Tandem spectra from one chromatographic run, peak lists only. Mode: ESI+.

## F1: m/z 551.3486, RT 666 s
(82.039, 0.140), (130.164, 0.109), (156.065, 0.109), (170.058, 0.140), (221.143, 0.107), (254.243, 0.114), (256.258, 0.107), (400.100, 0.114), (477.772, 0.114), (481.270, 0.153), (481.325, 0.111), (503.254, 0.114), (549.414, 0.146), (551.353, 1.000)

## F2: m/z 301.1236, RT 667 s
(130.967, 0.066), (184.888, 0.046), (187.929, 0.086), (233.113, 0.054), (240.097, 0.069), (252.873, 0.114), (284.963, 0.057), (299.223, 0.123), (301.124, 1.000)

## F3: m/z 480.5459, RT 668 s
(128.954, 0.043), (149.021, 0.041), (157.141, 0.048), (228.273, 0.039), (254.280, 0.055), (272.036, 0.039), (441.293, 0.235), (464.516, 0.046), (474.792, 0.043), (477.324, 0.043), (477.402, 0.046), (477.495, 0.052), (478.379, 0.048), (480.547, 1.000)

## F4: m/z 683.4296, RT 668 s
(97.068, 0.070), (158.961, 0.064), (226.949, 0.100), (264.026, 0.064), (273.160, 0.081), (371.300, 0.067), (483.405, 0.071), (613.336, 0.078), (679.480, 0.078), (680.500, 0.106), (680.646, 0.073), (681.589, 0.077), (681.608, 0.067), (683.431, 1.000)

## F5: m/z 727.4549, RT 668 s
(226.953, 0.088), (252.871, 0.124), (320.862, 0.070), (400.394, 0.066), (592.816, 0.067), (657.349, 0.061), (663.623, 0.064), (686.420, 0.073), (723.404, 0.061), (723.540, 0.064), (724.506, 0.075), (725.503, 0.121), (725.548, 0.073), (727.461, 1.000)

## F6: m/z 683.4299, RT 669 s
(158.963, 0.102), (226.951, 0.093), (244.166, 0.077), (245.113, 0.057), (356.214, 0.057), (362.924, 0.067), (395.373, 0.057), (455.044, 0.072), (481.871, 0.061), (494.568, 0.110), (606.425, 0.063), (613.331, 0.077), (681.364, 0.060), (683.432, 1.000)

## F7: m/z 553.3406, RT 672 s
(256.255, 0.113), (340.349, 0.135), (385.158, 0.161), (415.320, 0.115), (441.218, 0.152), (497.278, 0.531), (498.278, 0.194), (499.294, 0.124), (507.268, 0.112), (550.628, 0.213), (551.354, 1.000), (551.424, 0.112), (551.535, 0.112), (551.636, 0.149)

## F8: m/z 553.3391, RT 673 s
(256.283, 0.051), (282.311, 0.077), (441.216, 0.112), (442.220, 0.061), (497.276, 1.000), (498.281, 0.365), (499.295, 0.091), (537.418, 0.047), (550.270, 0.048), (550.615, 0.120), (551.351, 0.732), (551.501, 0.072), (551.627, 0.098), (551.821, 0.070)

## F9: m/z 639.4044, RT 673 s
(108.078, 0.086), (203.104, 0.046), (235.199, 0.045), (301.214, 0.052), (325.277, 0.046), (336.924, 0.051), (371.162, 0.077), (493.660, 0.048), (502.352, 0.044), (568.905, 0.045), (569.313, 0.057), (636.438, 0.076), (637.363, 0.074), (639.405, 1.000)

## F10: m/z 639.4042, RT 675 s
(226.951, 0.131), (283.267, 0.076), (363.931, 0.082), (432.913, 0.063), (569.303, 0.101), (569.445, 0.101), (570.316, 0.058), (570.460, 0.066), (575.333, 0.070), (636.427, 0.086), (636.473, 0.070), (637.384, 0.059), (637.576, 0.066), (639.404, 1.000)

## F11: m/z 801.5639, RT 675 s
(158.962, 0.291), (226.950, 0.263), (285.975, 0.116), (362.928, 0.283), (430.920, 0.165), (498.900, 0.145), (603.893, 0.106), (634.875, 0.112), (653.485, 0.106), (655.909, 0.120), (733.657, 0.185), (798.599, 0.108), (799.474, 0.163), (801.568, 1.000)

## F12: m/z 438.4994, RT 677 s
(164.152, 0.052), (165.002, 0.054), (214.251, 0.053), (228.124, 0.058), (251.044, 0.053), (261.778, 0.056), (284.310, 0.079), (295.248, 0.059), (327.169, 0.052), (339.916, 0.053), (371.167, 0.058), (435.957, 0.050), (436.398, 0.053), (438.502, 1.000)

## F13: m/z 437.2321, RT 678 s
(129.987, 0.054), (135.000, 0.056), (177.200, 0.081), (179.160, 0.061), (214.258, 0.066), (218.911, 0.061), (256.172, 0.076), (320.862, 0.101), (376.863, 0.059), (383.215, 0.080), (397.017, 0.059), (434.292, 0.079), (435.250, 0.058), (437.234, 1.000)

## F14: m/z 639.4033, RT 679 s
(215.093, 0.051), (219.208, 0.058), (294.934, 0.053), (315.172, 0.054), (317.076, 0.053), (333.956, 0.059), (483.492, 0.052), (569.306, 0.149), (570.337, 0.071), (593.466, 0.051), (636.470, 0.078), (636.741, 0.052), (637.421, 0.110), (639.407, 1.000)

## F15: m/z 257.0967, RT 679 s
(189.005, 0.060), (214.117, 0.057), (216.119, 0.063), (240.167, 0.072), (254.153, 0.090), (255.150, 0.049), (255.182, 0.057), (257.095, 1.000)

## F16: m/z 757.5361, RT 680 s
(158.963, 0.134), (174.941, 0.127), (216.918, 0.119), (226.949, 0.165), (247.079, 0.111), (473.332, 0.125), (473.453, 0.109), (622.416, 0.140), (738.492, 0.109), (753.491, 0.129), (753.541, 0.117), (755.452, 0.223), (755.629, 0.104), (757.543, 1.000)

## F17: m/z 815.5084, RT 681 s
(151.129, 0.099), (158.963, 0.179), (226.950, 0.107), (253.076, 0.116), (265.959, 0.158), (269.230, 0.101), (331.169, 0.114), (395.143, 0.101), (494.552, 0.154), (523.224, 0.109), (718.841, 0.103), (813.484, 0.105), (813.601, 0.126), (815.509, 1.000)

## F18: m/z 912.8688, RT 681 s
(188.169, 0.119), (226.944, 0.157), (234.980, 0.106), (239.958, 0.132), (243.942, 0.132), (430.916, 0.143), (469.331, 0.198), (482.273, 0.128), (494.565, 1.000), (494.943, 0.113), (495.562, 0.415), (583.372, 0.172), (907.057, 0.113), (910.666, 0.140)

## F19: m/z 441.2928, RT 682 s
(142.119, 0.051), (259.082, 0.050), (271.101, 0.051), (315.153, 0.055), (333.262, 0.054), (394.874, 0.054), (399.384, 0.067), (438.243, 0.231), (438.502, 0.539), (439.239, 0.065), (439.313, 0.054), (439.343, 0.071), (439.502, 0.505), (441.292, 1.000)

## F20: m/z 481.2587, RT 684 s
(121.064, 0.060), (186.181, 0.049), (205.081, 0.059), (231.082, 0.056), (240.263, 0.055), (373.259, 0.060), (384.365, 0.057), (441.300, 0.210), (442.304, 0.116), (450.968, 0.051), (467.336, 0.052), (479.241, 0.073), (479.327, 0.102), (481.261, 1.000)

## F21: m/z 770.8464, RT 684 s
(201.158, 0.106), (226.950, 1.000), (265.959, 0.125), (294.942, 0.301), (314.279, 0.131), (362.926, 0.266), (430.911, 0.191), (509.973, 0.104), (634.878, 0.166), (702.858, 0.277), (707.831, 0.100), (767.587, 0.181), (768.610, 0.110), (770.849, 0.129)

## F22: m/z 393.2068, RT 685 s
(129.985, 0.033), (149.020, 0.046), (158.960, 0.073), (193.079, 0.049), (226.947, 0.083), (282.274, 0.037), (285.131, 0.052), (325.241, 0.034), (350.164, 0.034), (390.186, 0.034), (391.190, 0.045), (391.385, 0.040), (393.208, 1.000)

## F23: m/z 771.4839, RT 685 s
(158.961, 0.444), (226.949, 1.000), (267.189, 0.130), (362.933, 0.147), (430.914, 0.240), (494.567, 0.149), (498.899, 0.279), (566.888, 0.277), (607.371, 0.120), (634.873, 0.126), (636.407, 0.120), (768.498, 0.196), (768.539, 0.126), (771.484, 0.980)

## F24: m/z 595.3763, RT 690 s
(217.116, 0.096), (294.943, 0.083), (430.905, 0.083), (454.288, 0.101), (457.004, 0.080), (492.577, 0.083), (525.291, 0.208), (526.285, 0.098), (527.229, 0.096), (592.638, 0.114), (592.886, 0.093), (593.352, 0.096), (593.469, 0.094), (595.382, 1.000)

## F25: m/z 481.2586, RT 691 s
(90.981, 0.125), (177.125, 0.085), (210.033, 0.082), (226.946, 0.085), (240.278, 0.087), (254.286, 0.132), (256.268, 0.082), (411.223, 0.085), (411.704, 0.084), (441.296, 0.232), (442.303, 0.138), (464.515, 0.123), (478.551, 0.082), (481.260, 1.000)

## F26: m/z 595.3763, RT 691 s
(226.943, 0.095), (252.875, 0.104), (255.087, 0.069), (284.818, 0.069), (294.937, 0.081), (320.862, 0.069), (357.317, 0.081), (362.923, 0.146), (414.787, 0.069), (455.341, 0.075), (525.301, 0.092), (593.367, 0.126), (593.536, 0.085), (595.383, 1.000)

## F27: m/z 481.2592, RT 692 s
(229.282, 0.067), (243.942, 0.088), (257.166, 0.058), (268.312, 0.055), (310.339, 0.061), (433.220, 0.070), (441.297, 0.133), (464.513, 0.141), (465.517, 0.068), (478.285, 0.065), (478.394, 0.064), (478.489, 0.075), (479.384, 0.062), (481.262, 1.000)

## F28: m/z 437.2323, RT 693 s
(129.992, 0.086), (162.846, 0.099), (184.889, 0.060), (234.120, 0.066), (242.241, 0.059), (243.116, 0.065), (312.159, 0.068), (320.891, 0.060), (371.150, 0.072), (434.207, 0.059), (434.273, 0.066), (435.282, 0.063), (435.361, 0.065), (437.232, 1.000)

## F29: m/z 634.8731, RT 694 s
(158.961, 0.836), (226.951, 1.000), (244.116, 0.205), (245.119, 0.186), (294.943, 0.399), (362.923, 0.901), (393.909, 0.202), (430.915, 0.947), (470.323, 0.190), (555.404, 0.205), (569.307, 0.270), (617.424, 0.243), (631.505, 0.319), (632.875, 0.198)

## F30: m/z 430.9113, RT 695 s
(149.021, 0.052), (158.964, 0.183), (167.038, 0.054), (184.889, 0.075), (226.951, 1.000), (293.199, 0.053), (294.937, 0.051), (318.901, 0.051), (345.120, 0.052), (362.921, 0.086), (428.363, 0.061), (428.727, 0.059), (429.174, 0.085), (429.321, 0.387)

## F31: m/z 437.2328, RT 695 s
(98.979, 0.066), (149.015, 0.062), (221.975, 0.080), (293.182, 0.068), (300.961, 0.068), (320.859, 0.056), (412.157, 0.058), (434.249, 0.050), (434.285, 0.084), (434.340, 0.067), (434.461, 0.055), (435.228, 0.110), (435.271, 0.054), (437.235, 1.000)

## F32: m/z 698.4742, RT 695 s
(158.962, 0.256), (226.950, 0.881), (362.924, 0.306), (381.315, 0.256), (395.247, 0.184), (429.327, 0.178), (430.915, 0.472), (531.863, 0.206), (566.892, 0.572), (667.470, 0.493), (695.398, 0.266), (696.525, 0.259), (696.627, 0.237), (698.480, 1.000)

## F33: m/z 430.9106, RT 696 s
(129.989, 0.068), (149.018, 0.067), (158.964, 0.171), (197.975, 0.077), (226.950, 1.000), (231.021, 0.071), (252.870, 0.069), (363.153, 0.068), (412.800, 0.069), (428.248, 0.071), (428.281, 0.098), (429.167, 0.146), (429.286, 0.078), (429.322, 0.326)

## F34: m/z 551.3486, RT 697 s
(142.929, 0.067), (183.101, 0.067), (209.151, 0.069), (300.320, 0.066), (377.710, 0.076), (464.497, 0.066), (481.263, 0.062), (495.249, 0.065), (504.514, 0.084), (548.496, 0.098), (548.570, 0.087), (549.327, 0.088), (549.512, 0.085), (551.352, 1.000)

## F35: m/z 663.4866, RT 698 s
(115.108, 0.115), (226.951, 0.129), (421.264, 0.278), (430.908, 0.167), (524.303, 0.125), (532.346, 0.123), (576.463, 0.302), (577.460, 0.173), (645.473, 0.117), (660.365, 0.131), (660.493, 0.183), (661.500, 0.139), (661.548, 0.121), (663.488, 1.000)

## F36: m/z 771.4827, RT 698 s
(158.961, 0.349), (161.014, 0.082), (226.950, 0.667), (265.961, 0.085), (318.993, 0.085), (319.143, 0.095), (362.925, 0.293), (363.935, 0.120), (391.157, 0.087), (430.916, 0.253), (498.899, 0.330), (566.885, 0.213), (702.504, 0.095), (771.485, 1.000)

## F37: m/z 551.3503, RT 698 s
(144.102, 0.094), (200.117, 0.101), (254.282, 0.179), (313.187, 0.085), (481.261, 0.354), (493.554, 0.092), (494.562, 0.099), (507.397, 0.090), (508.545, 0.106), (529.310, 0.090), (548.375, 0.102), (548.397, 0.111), (548.569, 0.122), (551.353, 1.000)

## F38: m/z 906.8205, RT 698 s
(129.989, 0.181), (226.951, 1.000), (362.922, 0.364), (430.915, 0.196), (494.563, 0.375), (522.594, 0.175), (634.878, 0.233), (702.863, 0.140), (770.861, 0.123), (839.496, 0.157), (840.524, 0.179), (903.571, 0.323), (904.565, 0.269), (904.658, 0.140)

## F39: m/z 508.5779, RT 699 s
(128.961, 0.019), (155.066, 0.021), (182.151, 0.018), (241.103, 0.017), (265.981, 0.021), (437.234, 0.025), (438.241, 0.025), (441.303, 0.050), (469.327, 0.025), (497.444, 0.017), (505.301, 0.019), (506.468, 0.025), (506.569, 0.022), (508.581, 1.000)

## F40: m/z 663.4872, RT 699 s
(158.963, 0.122), (184.887, 0.110), (226.947, 0.139), (362.925, 0.096), (393.187, 0.084), (403.257, 0.097), (421.271, 0.245), (532.461, 0.113), (576.453, 0.263), (577.462, 0.104), (579.480, 0.087), (609.321, 0.088), (661.459, 0.105), (663.493, 1.000)

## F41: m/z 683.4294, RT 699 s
(273.160, 0.072), (300.921, 0.060), (301.934, 0.072), (350.197, 0.056), (413.235, 0.069), (443.242, 0.084), (494.562, 0.130), (495.570, 0.098), (546.450, 0.066), (613.346, 0.101), (655.460, 0.150), (680.447, 0.102), (681.424, 0.081), (683.432, 1.000)

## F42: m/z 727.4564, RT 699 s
(120.983, 0.074), (158.962, 0.093), (226.949, 0.130), (328.318, 0.074), (451.240, 0.067), (599.364, 0.076), (660.797, 0.069), (681.546, 0.089), (692.920, 0.069), (693.408, 0.082), (724.502, 0.088), (725.422, 0.099), (725.759, 0.071), (727.461, 1.000)

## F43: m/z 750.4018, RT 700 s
(158.965, 0.083), (226.950, 0.086), (478.099, 0.086), (683.425, 0.104), (693.340, 0.113), (694.354, 0.080), (709.382, 1.000), (710.383, 0.477), (711.379, 0.481), (712.386, 0.091), (746.835, 0.190), (747.845, 0.114), (748.859, 0.088), (750.392, 0.103)

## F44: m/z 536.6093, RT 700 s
(105.066, 0.090), (146.078, 0.108), (226.949, 0.165), (254.284, 0.118), (256.115, 0.083), (265.960, 0.257), (282.325, 0.090), (284.328, 0.080), (303.107, 0.087), (520.587, 0.085), (534.333, 0.083), (534.503, 0.152), (534.559, 0.167), (536.611, 1.000)

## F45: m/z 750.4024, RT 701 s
(226.951, 0.115), (583.508, 0.044), (653.320, 0.044), (683.448, 0.059), (693.350, 0.073), (695.342, 0.045), (709.383, 1.000), (710.385, 0.402), (711.382, 0.402), (712.382, 0.274), (713.379, 0.056), (746.848, 0.134), (748.599, 0.046), (750.409, 0.059)

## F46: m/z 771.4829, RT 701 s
(158.963, 0.194), (213.079, 0.096), (226.951, 0.770), (294.938, 0.155), (362.924, 0.287), (430.917, 0.272), (432.941, 0.137), (469.924, 0.098), (498.897, 0.185), (566.880, 0.106), (634.401, 0.101), (634.894, 0.180), (768.651, 0.087), (771.485, 1.000)

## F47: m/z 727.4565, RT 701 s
(119.087, 0.088), (158.970, 0.079), (162.128, 0.108), (168.175, 0.077), (226.954, 0.139), (235.210, 0.076), (252.875, 0.171), (284.816, 0.077), (456.835, 0.076), (494.564, 0.074), (657.366, 0.077), (708.528, 0.076), (725.464, 0.144), (727.461, 1.000)

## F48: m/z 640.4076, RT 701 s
(163.075, 0.219), (165.012, 0.244), (218.918, 0.227), (229.965, 0.207), (237.229, 0.219), (267.246, 0.248), (283.256, 0.207), (316.249, 0.219), (569.310, 0.260), (570.315, 0.479), (572.303, 0.244), (637.467, 0.355), (638.393, 0.207), (640.415, 1.000)

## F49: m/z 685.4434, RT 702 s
(129.985, 0.060), (158.962, 0.056), (226.954, 0.153), (413.047, 0.055), (494.567, 0.191), (495.562, 0.059), (575.950, 0.057), (605.926, 0.057), (621.412, 0.112), (637.271, 0.054), (682.428, 0.059), (683.434, 1.000), (683.546, 0.054), (685.450, 0.891)

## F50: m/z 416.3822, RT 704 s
(149.027, 0.078), (223.136, 0.082), (234.096, 0.088), (344.181, 0.092), (349.180, 0.210), (362.198, 0.106), (371.225, 0.114), (373.959, 0.069), (414.243, 0.129), (416.386, 1.000)

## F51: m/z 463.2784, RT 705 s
(128.150, 0.279), (149.027, 0.347), (158.963, 0.813), (175.057, 0.330), (226.950, 1.000), (265.249, 0.290), (275.152, 0.301), (294.945, 0.284), (315.185, 0.279), (327.094, 0.318), (415.191, 0.318), (419.303, 0.460), (425.918, 0.296), (461.296, 0.381)

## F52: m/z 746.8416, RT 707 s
(212.160, 0.017), (226.952, 0.025), (401.928, 0.017), (653.313, 0.030), (655.315, 0.018), (693.347, 0.053), (694.357, 0.017), (695.343, 0.021), (709.376, 1.000), (710.383, 0.362), (711.373, 0.207), (712.375, 0.016), (744.526, 0.019), (746.840, 0.096)

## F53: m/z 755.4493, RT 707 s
(158.961, 0.050), (226.949, 0.045), (489.173, 0.039), (621.410, 0.058), (695.345, 0.073), (709.374, 0.071), (710.377, 0.565), (711.375, 1.000), (711.488, 0.048), (712.380, 0.701), (713.375, 0.145), (714.376, 0.080), (753.461, 0.049), (755.449, 0.089)

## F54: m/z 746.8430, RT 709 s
(127.069, 0.013), (200.949, 0.020), (226.950, 0.021), (270.986, 0.013), (315.053, 0.017), (653.314, 0.028), (693.352, 0.035), (694.347, 0.046), (709.379, 1.000), (709.541, 0.017), (710.381, 0.318), (711.381, 0.141), (744.818, 0.015), (746.841, 0.070)

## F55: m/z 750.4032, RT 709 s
(226.954, 0.025), (631.415, 0.019), (693.350, 0.058), (694.352, 0.029), (695.347, 0.019), (709.380, 1.000), (710.383, 0.432), (711.379, 0.511), (712.383, 0.184), (713.381, 0.041), (746.847, 0.024), (747.663, 0.023), (747.850, 0.016), (750.404, 0.027)

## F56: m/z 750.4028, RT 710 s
(226.951, 0.017), (654.323, 0.014), (693.348, 0.025), (694.350, 0.031), (695.345, 0.024), (696.353, 0.012), (709.380, 1.000), (710.383, 0.411), (711.378, 0.468), (712.383, 0.184), (713.388, 0.034), (746.848, 0.028), (747.660, 0.018), (750.407, 0.027)

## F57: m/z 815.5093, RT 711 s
(158.963, 0.116), (200.949, 0.083), (218.920, 0.080), (219.153, 0.083), (226.950, 0.120), (229.216, 0.081), (230.982, 0.110), (295.012, 0.074), (430.922, 0.081), (494.569, 0.159), (746.661, 0.155), (747.660, 0.272), (812.564, 0.126), (815.513, 1.000)

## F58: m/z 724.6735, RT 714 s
(124.982, 0.461), (158.962, 0.562), (252.266, 0.531), (267.205, 0.469), (282.280, 1.000), (443.309, 0.508), (524.421, 0.438), (659.565, 0.446), (685.436, 0.762), (686.436, 0.569), (720.819, 0.700), (721.495, 0.592), (721.613, 0.500), (722.492, 0.469)

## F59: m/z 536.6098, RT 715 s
(240.269, 0.088), (244.915, 0.086), (254.282, 0.080), (255.286, 0.081), (265.959, 0.124), (266.961, 0.119), (271.156, 0.097), (282.312, 0.103), (284.294, 0.086), (368.784, 0.077), (494.530, 0.103), (533.700, 0.077), (534.359, 0.102), (536.606, 1.000)

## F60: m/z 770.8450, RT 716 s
(90.979, 0.122), (133.983, 0.124), (158.963, 0.269), (159.971, 0.152), (226.949, 1.000), (248.216, 0.122), (362.920, 0.198), (430.911, 0.343), (430.957, 0.126), (498.900, 0.467), (566.880, 0.287), (767.556, 0.172), (767.594, 0.145), (768.582, 0.172)

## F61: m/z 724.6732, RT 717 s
(119.084, 1.000), (197.966, 0.419), (226.949, 0.808), (264.264, 0.689), (282.273, 0.404), (427.323, 0.360), (681.457, 0.709), (685.430, 0.665), (686.433, 0.374), (688.476, 0.305), (706.666, 0.296), (721.515, 0.675), (722.514, 0.576), (724.671, 0.813)

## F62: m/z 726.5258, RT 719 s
(188.095, 0.197), (226.951, 0.347), (265.252, 0.281), (282.272, 0.244), (300.283, 0.238), (430.917, 0.262), (661.465, 0.269), (681.474, 0.419), (685.438, 0.213), (723.485, 0.206), (723.565, 1.000), (724.566, 0.484), (724.673, 0.475), (726.523, 0.381)

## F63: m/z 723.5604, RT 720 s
(119.082, 0.213), (282.278, 0.182), (362.936, 0.155), (427.331, 0.330), (441.308, 0.170), (442.311, 0.228), (661.487, 0.177), (680.558, 0.160), (685.425, 0.167), (719.822, 0.155), (720.814, 0.200), (721.477, 0.275), (721.593, 0.145), (723.566, 1.000)

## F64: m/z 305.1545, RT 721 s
(122.094, 0.031), (129.989, 0.042), (190.093, 0.043), (197.974, 0.041), (233.247, 0.029), (236.986, 0.032), (289.236, 0.044), (303.101, 0.134), (303.138, 0.031), (305.156, 1.000)

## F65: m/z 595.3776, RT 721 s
(151.110, 0.096), (158.961, 0.142), (252.873, 0.084), (284.301, 0.099), (349.200, 0.091), (430.914, 0.154), (463.241, 0.085), (525.287, 0.222), (526.287, 0.152), (527.288, 0.104), (534.599, 0.085), (538.587, 0.097), (593.451, 0.091), (595.378, 1.000)

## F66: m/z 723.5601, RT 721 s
(119.082, 0.065), (135.002, 0.062), (226.949, 0.166), (252.266, 0.084), (282.274, 0.096), (362.915, 0.073), (427.336, 0.163), (441.305, 0.202), (657.372, 0.061), (685.431, 0.120), (686.440, 0.186), (719.820, 0.100), (721.489, 0.080), (723.567, 1.000)

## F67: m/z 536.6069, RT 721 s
(226.946, 0.113), (235.203, 0.078), (265.960, 0.147), (282.310, 0.105), (284.297, 0.177), (292.221, 0.102), (310.326, 0.071), (453.199, 0.071), (492.542, 0.130), (503.477, 0.070), (520.474, 0.109), (520.573, 0.136), (534.500, 0.109), (536.610, 1.000)

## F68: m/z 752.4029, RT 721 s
(226.946, 0.177), (461.038, 0.114), (494.565, 0.129), (514.379, 0.125), (616.248, 0.120), (621.423, 0.125), (683.436, 0.133), (695.395, 0.153), (707.286, 0.112), (709.380, 1.000), (710.383, 0.469), (711.377, 0.890), (712.386, 0.163), (749.678, 0.133)

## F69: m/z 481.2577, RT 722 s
(105.070, 0.076), (188.107, 0.082), (222.222, 0.076), (244.941, 0.108), (255.291, 0.077), (275.075, 0.077), (279.083, 0.105), (282.298, 0.079), (283.319, 0.079), (407.202, 0.095), (441.297, 0.203), (478.500, 0.098), (479.526, 0.082), (481.262, 1.000)

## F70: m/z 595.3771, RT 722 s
(148.127, 0.050), (174.997, 0.052), (197.108, 0.051), (226.950, 0.059), (227.962, 0.056), (359.869, 0.054), (466.541, 0.058), (507.352, 0.054), (525.287, 0.157), (591.362, 0.058), (592.394, 0.073), (592.626, 0.052), (593.487, 0.059), (595.380, 1.000)

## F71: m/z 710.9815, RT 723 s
(226.950, 0.162), (495.268, 0.226), (496.269, 0.141), (522.601, 0.222), (523.608, 0.124), (551.325, 0.664), (552.336, 0.188), (607.388, 0.538), (608.389, 0.166), (609.401, 0.157), (663.450, 0.327), (664.461, 0.118), (708.511, 1.000), (710.986, 0.538)

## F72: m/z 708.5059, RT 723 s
(226.943, 0.127), (439.199, 0.451), (440.201, 0.109), (495.264, 1.000), (496.263, 0.401), (522.600, 0.116), (551.328, 0.662), (552.330, 0.154), (569.356, 0.122), (608.391, 0.116), (663.446, 0.394), (664.456, 0.424), (704.797, 0.140), (708.512, 0.415)

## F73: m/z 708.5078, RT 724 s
(439.199, 0.327), (440.203, 0.089), (495.263, 0.707), (496.268, 0.431), (497.268, 0.088), (551.327, 0.484), (552.334, 0.213), (553.337, 0.089), (607.389, 0.253), (608.399, 0.093), (642.566, 0.087), (663.451, 0.702), (664.457, 0.276), (708.507, 1.000)

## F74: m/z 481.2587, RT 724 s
(140.142, 0.040), (147.037, 0.054), (178.163, 0.040), (216.931, 0.041), (254.283, 0.051), (255.281, 0.045), (293.179, 0.045), (356.355, 0.041), (359.137, 0.040), (415.286, 0.054), (441.291, 0.146), (479.256, 0.046), (479.488, 0.046), (481.259, 1.000)

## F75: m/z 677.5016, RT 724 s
(128.034, 0.070), (435.287, 0.164), (439.199, 0.143), (440.203, 0.076), (495.270, 0.146), (496.265, 0.066), (551.317, 0.099), (572.456, 0.063), (590.473, 0.170), (591.473, 0.061), (613.334, 0.068), (663.450, 0.322), (664.455, 0.103), (677.504, 1.000)

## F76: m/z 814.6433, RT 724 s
(150.098, 0.115), (150.126, 0.818), (226.948, 0.146), (268.956, 0.103), (520.809, 0.113), (555.206, 0.123), (583.272, 0.109), (606.312, 0.109), (746.656, 1.000), (747.670, 0.513), (768.652, 0.107), (811.457, 0.129), (812.459, 0.121), (814.655, 0.133)

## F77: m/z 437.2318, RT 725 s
(184.937, 0.506), (217.141, 0.422), (227.005, 0.602), (301.254, 0.337), (315.259, 0.494), (357.317, 0.470), (364.285, 0.566), (371.262, 0.470), (434.399, 1.000), (435.222, 0.494), (435.393, 0.422)

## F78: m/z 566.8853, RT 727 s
(130.018, 0.181), (157.020, 0.136), (159.003, 0.429), (227.006, 1.000), (266.034, 0.305), (295.014, 0.254), (302.304, 0.127), (363.015, 0.758), (364.029, 0.139), (431.018, 0.399), (521.709, 0.151), (521.741, 0.181), (563.612, 0.166), (564.668, 0.378)

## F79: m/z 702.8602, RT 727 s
(227.007, 0.509), (287.270, 0.178), (363.020, 0.335), (427.361, 0.152), (431.022, 0.314), (439.313, 0.228), (495.390, 1.000), (499.029, 0.193), (551.465, 0.527), (567.032, 0.162), (663.620, 0.747), (670.653, 0.279), (699.666, 0.509), (700.681, 0.354)

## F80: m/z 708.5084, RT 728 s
(439.313, 0.253), (440.315, 0.055), (495.391, 1.000), (496.395, 0.370), (497.398, 0.069), (551.467, 0.521), (552.470, 0.180), (553.473, 0.042), (607.542, 0.198), (608.547, 0.074), (609.548, 0.028), (663.623, 0.709), (664.624, 0.322), (665.632, 0.063)

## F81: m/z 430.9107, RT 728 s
(159.000, 0.163), (160.004, 0.073), (227.007, 1.000), (228.011, 0.122), (229.006, 0.063), (271.196, 0.060), (293.284, 0.074), (295.011, 0.070), (326.822, 0.089), (331.336, 0.070), (419.312, 0.068), (427.360, 0.066), (428.333, 0.070), (429.342, 0.068)

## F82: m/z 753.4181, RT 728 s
(94.087, 0.163), (159.001, 0.084), (227.011, 0.128), (621.571, 0.074), (683.621, 0.083), (685.609, 1.000), (686.614, 0.482), (687.620, 0.163), (688.625, 0.079), (709.557, 0.161), (710.557, 0.073), (711.572, 0.128), (712.561, 0.077), (750.719, 0.132)

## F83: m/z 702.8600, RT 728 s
(159.000, 0.155), (227.007, 0.380), (363.019, 0.194), (427.360, 0.247), (431.023, 0.490), (432.025, 0.129), (439.315, 0.284), (495.390, 1.000), (499.022, 0.166), (551.467, 0.398), (607.541, 0.237), (635.604, 0.119), (663.619, 0.816), (699.662, 0.295)

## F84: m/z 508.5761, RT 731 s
(133.116, 0.603), (142.110, 0.781), (149.055, 0.699), (227.005, 0.685), (266.022, 1.000), (305.051, 0.685), (315.266, 0.987), (392.990, 0.740), (398.999, 0.589), (421.321, 0.671), (429.089, 0.630), (442.419, 0.644), (505.451, 0.973), (506.690, 0.987)

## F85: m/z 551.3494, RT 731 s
(94.089, 0.323), (122.146, 0.304), (155.105, 0.310), (156.112, 0.310), (159.003, 0.481), (227.006, 0.304), (256.166, 0.310), (323.290, 0.323), (402.046, 0.304), (467.462, 0.329), (481.377, 0.652), (482.387, 1.000), (503.108, 0.335), (549.467, 0.399)

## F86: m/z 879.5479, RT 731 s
(159.002, 0.049), (203.119, 0.037), (214.209, 0.038), (215.138, 0.041), (215.176, 0.054), (217.157, 1.000), (218.159, 0.103), (227.008, 0.125), (266.029, 0.050), (567.084, 0.040), (606.047, 0.037), (746.842, 0.121), (747.859, 0.049), (812.679, 0.067)

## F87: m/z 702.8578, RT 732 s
(158.959, 0.527), (226.948, 1.000), (362.925, 0.155), (430.913, 0.430), (495.258, 0.503), (498.902, 0.316), (551.327, 0.322), (566.867, 0.141), (607.390, 0.167), (635.420, 0.153), (663.454, 0.291), (665.465, 0.130), (699.509, 0.120), (700.496, 0.210)

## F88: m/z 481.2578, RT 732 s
(127.148, 0.049), (230.241, 0.045), (242.281, 0.052), (254.282, 0.086), (255.287, 0.047), (268.297, 0.045), (296.329, 0.051), (411.240, 0.052), (441.290, 0.150), (441.412, 0.049), (442.291, 0.063), (446.293, 0.050), (464.514, 0.050), (481.260, 1.000)

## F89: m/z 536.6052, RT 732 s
(135.127, 0.079), (226.954, 0.078), (265.962, 0.113), (281.051, 0.098), (284.295, 0.148), (299.062, 0.097), (301.902, 0.072), (401.943, 0.089), (471.802, 0.111), (490.468, 0.077), (492.543, 0.091), (503.113, 0.095), (533.553, 0.086), (536.607, 1.000)

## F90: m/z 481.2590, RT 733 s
(123.114, 0.053), (189.019, 0.053), (254.278, 0.059), (256.257, 0.131), (261.143, 0.058), (330.328, 0.053), (342.945, 0.054), (373.704, 0.058), (403.135, 0.053), (434.929, 0.050), (441.292, 0.080), (451.361, 0.055), (479.254, 0.074), (481.260, 1.000)

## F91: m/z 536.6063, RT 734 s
(147.064, 0.105), (226.952, 0.108), (265.960, 0.132), (281.051, 0.301), (299.062, 0.135), (401.933, 0.119), (471.793, 0.107), (492.553, 0.105), (493.564, 0.152), (503.110, 0.186), (504.106, 0.119), (533.350, 0.104), (533.561, 0.107), (536.608, 1.000)

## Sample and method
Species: Cyanobacteria
MS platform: maXis
Study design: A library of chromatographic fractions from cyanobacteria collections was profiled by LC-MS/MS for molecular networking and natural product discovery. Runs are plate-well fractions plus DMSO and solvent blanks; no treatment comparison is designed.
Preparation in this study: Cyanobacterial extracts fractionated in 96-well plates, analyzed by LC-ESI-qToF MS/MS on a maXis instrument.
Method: LC-ESI-qToF MS/MS, maXis
Study: Cyanobacteria
